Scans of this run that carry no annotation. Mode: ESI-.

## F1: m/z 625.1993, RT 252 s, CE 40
strong (>30%): 215.857 300.999
medium (5-30%): 300.963 50.032 311.197 179.057 98.109 211.085 89.024

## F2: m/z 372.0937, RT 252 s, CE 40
strong (>30%): 300.970 301.011 122.024 249.063 305.888 229.861 344.087 351.704 92.068

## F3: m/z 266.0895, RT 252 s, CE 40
strong (>30%): 266.090 150.041 215.274 219.846
medium (5-30%): 133.016 215.249 176.059 108.020

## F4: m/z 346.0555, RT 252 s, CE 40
strong (>30%): 301.010 78.958 346.058 300.968 96.970 343.188 325.314 60.050
medium (5-30%): 204.110

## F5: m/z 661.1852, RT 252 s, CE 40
strong (>30%): 301.010 62.487 300.968
medium (5-30%): 572.535 98.729 77.766 98.411

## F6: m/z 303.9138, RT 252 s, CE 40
strong (>30%): 215.942
medium (5-30%): 300.974 301.010 158.125 142.046

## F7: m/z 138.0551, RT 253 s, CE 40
strong (>30%): 62.399 93.493 52.277 73.038 78.411

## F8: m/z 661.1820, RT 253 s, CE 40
strong (>30%): 300.985 633.434 465.217 411.379 213.108 427.177 125.152 310.947 96.860

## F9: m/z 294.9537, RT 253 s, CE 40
strong (>30%): 59.013 158.979 130.984 216.130 216.116
medium (5-30%): 172.827 164.928 88.124 79.972

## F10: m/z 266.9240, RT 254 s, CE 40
strong (>30%): 214.009 135.030 213.983
medium (5-30%): 151.026 198.938 182.047 151.045 142.947 150.042 192.791

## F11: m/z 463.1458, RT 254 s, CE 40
strong (>30%): 300.982 288.073 141.030 254.230

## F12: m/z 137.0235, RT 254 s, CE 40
strong (>30%): 62.365 123.826 126.626 94.619

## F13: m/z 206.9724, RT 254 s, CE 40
strong (>30%): 162.982 118.992 206.972
medium (5-30%): 75.002 161.045
weak (<5%): 92.995 73.029 94.994 177.019 139.002 146.988

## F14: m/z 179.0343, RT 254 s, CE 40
strong (>30%): 134.987 90.997
medium (5-30%): 150.953 179.036 59.013
weak (<5%): 122.959 92.995 71.013 89.024 161.047 87.008 108.021 164.012

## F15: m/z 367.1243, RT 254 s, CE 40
strong (>30%): 214.939 300.995 214.990 367.127 353.312 303.330 125.943

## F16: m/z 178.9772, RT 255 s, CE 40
strong (>30%): 134.987 90.997 178.979
medium (5-30%): 150.953 122.958
weak (<5%): 59.013 92.995 89.024 71.013 161.046 87.008 164.011

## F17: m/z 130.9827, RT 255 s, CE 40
strong (>30%): 91.774 62.338 93.733 66.763 121.700 52.330

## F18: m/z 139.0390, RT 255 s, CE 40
strong (>30%): 62.359 77.617 123.149 131.597 60.260 84.769 59.010

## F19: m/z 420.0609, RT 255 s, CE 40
strong (>30%): 300.988 96.960 354.130 256.978 171.192 191.106 53.958

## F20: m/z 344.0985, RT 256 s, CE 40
strong (>30%): 300.983 301.016 140.113

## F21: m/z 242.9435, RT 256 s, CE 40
strong (>30%): 174.955 146.960
medium (5-30%): 118.965
weak (<5%): 175.063 237.127 58.016 75.967

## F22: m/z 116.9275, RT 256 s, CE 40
strong (>30%): 116.927
medium (5-30%): 100.181 51.449

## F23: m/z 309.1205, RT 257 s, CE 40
strong (>30%): 309.118 218.088
medium (5-30%): 146.082 300.980 59.013 172.941 301.014 282.948 85.058 104.953 277.161

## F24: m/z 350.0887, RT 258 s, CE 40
strong (>30%): 144.046 215.203 300.996 150.042
medium (5-30%): 77.031 267.145 275.299

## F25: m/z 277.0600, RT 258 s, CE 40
strong (>30%): 221.524 221.550 133.424 213.422 63.080 96.362 160.026 261.112 142.261
medium (5-30%): 99.615 63.585 216.480 50.446

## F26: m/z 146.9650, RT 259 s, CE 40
strong (>30%): 101.274 78.997 108.612 54.344

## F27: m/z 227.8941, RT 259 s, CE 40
strong (>30%): 219.268
medium (5-30%): 159.980 143.910 200.954

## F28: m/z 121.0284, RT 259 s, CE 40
strong (>30%): 121.029
medium (5-30%): 62.372 51.247 51.055

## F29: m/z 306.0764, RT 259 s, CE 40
strong (>30%): 144.046 215.908 225.907 300.977 50.015

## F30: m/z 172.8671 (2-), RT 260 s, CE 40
strong (>30%): 154.946 128.877
medium (5-30%): 75.008 144.942 116.946 128.948 217.715 217.742 100.953 111.045 129.056 67.054 301.000 152.997
weak (<5%): 111.081 113.024 59.013 131.083 155.035 104.954 132.991 111.008 94.804 238.331 58.373 76.969 67.431 121.015

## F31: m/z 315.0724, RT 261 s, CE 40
strong (>30%): 315.072 108.020 152.012 153.020 301.004 215.759
medium (5-30%): 125.099 109.029 96.006

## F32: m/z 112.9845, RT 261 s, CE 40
strong (>30%): 62.454 62.451 97.973 86.194 82.668 65.504

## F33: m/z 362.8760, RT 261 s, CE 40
strong (>30%): 215.038 158.980 99.925 300.994 295.106 214.992 146.964 84.981 217.066

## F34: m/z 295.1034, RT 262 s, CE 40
strong (>30%): 295.105 158.979
medium (5-30%): 59.013 130.983 89.024 164.928 136.932 101.024 183.137 148.015

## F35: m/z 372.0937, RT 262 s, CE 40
strong (>30%): 372.099 249.064 122.025 301.001
medium (5-30%): 77.091 112.902

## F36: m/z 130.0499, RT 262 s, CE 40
strong (>30%): 62.474 62.477 54.209 55.099 51.419

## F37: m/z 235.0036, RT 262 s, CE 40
strong (>30%): 166.927 170.988 96.083 70.878 210.939

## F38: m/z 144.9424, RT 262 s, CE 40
strong (>30%): 62.383 54.112 97.747 97.970 63.373 97.677 137.077 103.906 56.216 77.701

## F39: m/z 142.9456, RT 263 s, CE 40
strong (>30%): 56.453 66.543 85.081 99.989 94.646 54.285 90.162 64.393 70.062

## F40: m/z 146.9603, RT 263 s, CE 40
strong (>30%): 83.615 62.372 96.499 53.255 64.461

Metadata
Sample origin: Triticum aestivum
Mass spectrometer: Thermo Q Exactive HF-X Orbitrap
Sample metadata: extract: 80% methanol; method: negative polarity, C18; material: grain; strain: Zhengmai 7698; cultivar: ZM7698; chromatography: Reversed phase; Thermo Hypersil GOLD C18 (100 x 2.1mm, 1.9um)
Project: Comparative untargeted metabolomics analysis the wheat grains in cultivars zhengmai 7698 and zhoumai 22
